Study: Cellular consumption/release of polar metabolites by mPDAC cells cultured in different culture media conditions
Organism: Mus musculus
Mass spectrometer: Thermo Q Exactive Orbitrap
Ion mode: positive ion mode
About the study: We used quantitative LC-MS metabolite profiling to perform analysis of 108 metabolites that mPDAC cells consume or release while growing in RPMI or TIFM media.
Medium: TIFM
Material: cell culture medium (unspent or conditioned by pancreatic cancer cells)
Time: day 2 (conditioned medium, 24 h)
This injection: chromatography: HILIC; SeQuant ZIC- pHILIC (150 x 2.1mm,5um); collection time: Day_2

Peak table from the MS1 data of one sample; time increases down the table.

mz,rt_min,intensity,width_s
165.105,7.96,2.3e5,11
159.572,7.96,2.2e5,17
121.123,7.96,2.1e5,13
148.118,7.96,1.7e5,6
423.998,7.96,1.5e5,25
440.386,7.96,1.4e5,12
121.068,7.96,1.4e5,11
155.740,7.96,1.1e5,7
121.072,7.98,3.9e5,9
391.285,7.98,2.9e5,68
160.035,7.98,2.5e5,10
523.465,7.98,2.3e5,11
159.455,7.98,2.2e5,15
350.417,7.98,2.1e5,8
586.861,7.98,2.0e5,15
221.040,7.98,1.7e5,17
384.323,7.98,1.7e5,43
506.437,7.98,1.6e5,17
464.305,7.98,1.5e5,11
92.482,7.98,1.5e5,11
227.563,7.98,1.3e5,7
179.950,7.98,1.3e5,18
73.611,7.98,1.0e5,8
241.168,8.00,9.2e5,9
122.085,8.00,8.0e5,13
74.097,8.00,6.6e5,41
185.093,8.00,3.6e5,52
294.446,8.00,2.3e5,20
453.406,8.00,2.1e5,13
469.810,8.00,1.8e5,14
256.783,8.00,1.7e5,17
117.451,8.00,1.7e5,7
350.413,8.00,1.6e5,12
668.767,8.00,1.6e5,12
119.329,8.00,1.5e5,15
232.648,8.00,1.5e5,8
74.852,8.00,1.5e5,17
90.043,8.00,1.5e5,14
90.458,8.00,1.5e5,6
312.403,8.00,1.4e5,14
173.116,8.00,1.3e5,19
73.075,8.00,1.2e5,14
88.810,8.00,1.2e5,18
80.150,8.00,1.1e5,9
70.637,8.00,1.0e5,13
85.199,8.00,1.0e5,17
85.211,8.00,9.4e4,11
75.486,8.00,8.3e4,12
159.515,8.02,5.2e5,10
148.097,8.02,4.0e5,85
354.203,8.02,3.9e5,17
638.073,8.02,3.5e5,15
359.220,8.02,2.3e5,11
411.561,8.02,2.0e5,15
188.464,8.02,1.9e5,9
133.073,8.02,1.9e5,14
271.391,8.02,1.8e5,5
149.337,8.02,1.7e5,15
111.360,8.02,1.7e5,14
437.019,8.02,1.6e5,9
384.585,8.02,1.5e5,17
98.002,8.02,1.4e5,13
85.261,8.02,1.3e5,18
211.765,8.02,1.3e5,11
158.611,8.02,1.3e5,20
146.713,8.02,1.2e5,14
638.337,8.02,1.2e5,13
89.217,8.02,1.2e5,18
85.219,8.02,1.1e5,13
85.215,8.02,9.0e4,13
116.089,8.04,4.9e5,7
638.054,8.04,3.7e5,11
116.098,8.04,2.7e5,17
865.302,8.04,2.4e5,12
79.029,8.04,2.4e5,68
86.032,8.04,1.5e5,17
121.901,8.04,1.4e5,14
395.815,8.04,1.4e5,13
108.151,8.04,1.2e5,11
235.148,8.04,1.1e5,7
82.647,8.04,1.1e5,15
78.100,8.04,1.0e5,11
93.019,8.04,1.0e5,15
96.145,8.04,8.9e4,20
116.055,8.06,9.0e5,9
121.082,8.06,7.2e5,15
121.100,8.06,7.2e5,9
116.061,8.06,6.6e5,8
362.026,8.06,5.6e5,25
116.103,8.06,5.1e5,12
306.031,8.06,3.9e5,24
121.077,8.06,2.9e5,15
116.047,8.06,2.7e5,13
384.008,8.06,2.0e5,6
237.908,8.06,1.3e5,19
81.562,8.06,1.2e5,12
167.067,8.06,1.0e5,9
122.082,8.08,8.6e5,18
443.245,8.08,5.7e5,8
332.176,8.08,5.3e5,14
121.053,8.08,2.2e5,11
98.820,8.08,1.4e5,8
98.952,8.08,1.2e5,6
116.060,8.10,8.2e5,17
437.232,8.10,3.8e5,8
169.134,8.10,2.9e5,30
104.061,8.10,1.8e5,12
123.103,8.10,1.3e5,13
167.121,8.10,1.3e5,11
903.641,8.10,1.3e5,7
129.103,8.10,1.3e5,16
99.431,8.10,8.9e4,11
211.106,8.12,5.3e5,9
140.082,8.12,3.9e5,15
527.098,8.12,2.6e5,15
335.043,8.12,1.8e5,8
366.132,8.12,1.2e5,11
84.064,8.12,1.0e5,11
122.072,8.14,5.4e5,14
342.195,8.14,1.9e5,8
160.097,8.14,1.9e5,32
104.107,8.14,1.7e5,24
163.098,8.14,1.7e5,9
526.192,8.14,1.6e5,7
337.148,8.14,1.6e5,12
244.094,8.14,1.5e5,11
159.113,8.14,1.4e5,11
140.069,8.14,1.2e5,11
353.125,8.14,1.0e5,13
437.023,8.14,8.3e4,12
87.603,8.14,6.1e4,6
139.098,8.16,7.6e5,13
322.168,8.16,5.2e5,12
667.304,8.16,5.1e5,6
556.234,8.16,4.5e5,12
367.128,8.16,4.0e5,13
337.161,8.16,3.6e5,14
343.147,8.16,2.9e5,9
423.124,8.16,2.7e5,12
675.287,8.16,2.4e5,6
360.125,8.16,2.4e5,9
366.188,8.16,2.2e5,14
674.291,8.16,1.8e5,6
603.161,8.16,1.6e5,11
338.191,8.16,1.6e5,8
614.190,8.16,1.5e5,12
495.137,8.16,1.5e5,13
555.238,8.16,1.4e5,8
504.266,8.16,1.3e5,9
229.200,8.16,1.1e5,12
164.071,8.16,1.1e5,11
509.222,8.18,9.1e5,9
278.097,8.18,4.7e5,19
164.101,8.18,2.2e5,18
666.306,8.18,2.1e5,8
505.263,8.18,2.1e5,11
391.163,8.18,1.7e5,13
508.223,8.18,1.3e5,9
132.066,8.18,9.5e4,11
692.169,8.18,9.4e4,8
79.990,8.18,7.6e4,11
438.380,8.18,6.5e4,9
504.239,8.20,8.3e5,9
191.112,8.20,8.2e5,20
444.165,8.20,7.4e5,16
223.108,8.20,7.1e5,13
147.045,8.20,6.4e5,15
261.122,8.20,5.5e5,53
347.151,8.20,4.6e5,11
448.124,8.20,4.3e5,12
170.093,8.20,3.3e5,13
426.228,8.20,3.1e5,16
250.052,8.20,2.9e5,15
503.243,8.20,2.6e5,8
305.154,8.20,2.3e5,11
393.170,8.20,2.0e5,13
132.077,8.20,1.8e5,13
361.030,8.20,1.6e5,18
262.067,8.20,1.4e5,15
608.214,8.20,1.3e5,7
206.082,8.20,1.2e5,11
168.069,8.20,1.2e5,11
129.066,8.20,1.1e5,7
280.093,8.20,1.1e5,12
118.066,8.20,1.0e5,8
196.081,8.20,8.7e4,6
224.271,8.20,8.1e4,8
123.044,8.22,5.3e5,15
443.169,8.22,3.4e5,16
119.050,8.22,2.0e5,13
271.143,8.22,1.8e5,16
302.148,8.22,1.7e5,13
213.094,8.22,1.6e5,30
130.050,8.22,7.6e4,7
283.053,8.24,5.4e5,19
193.095,8.24,2.3e5,15
220.098,8.24,1.1e5,7
181.109,8.24,9.3e4,13
521.120,8.24,8.0e4,5
226.181,8.26,1.1e5,11
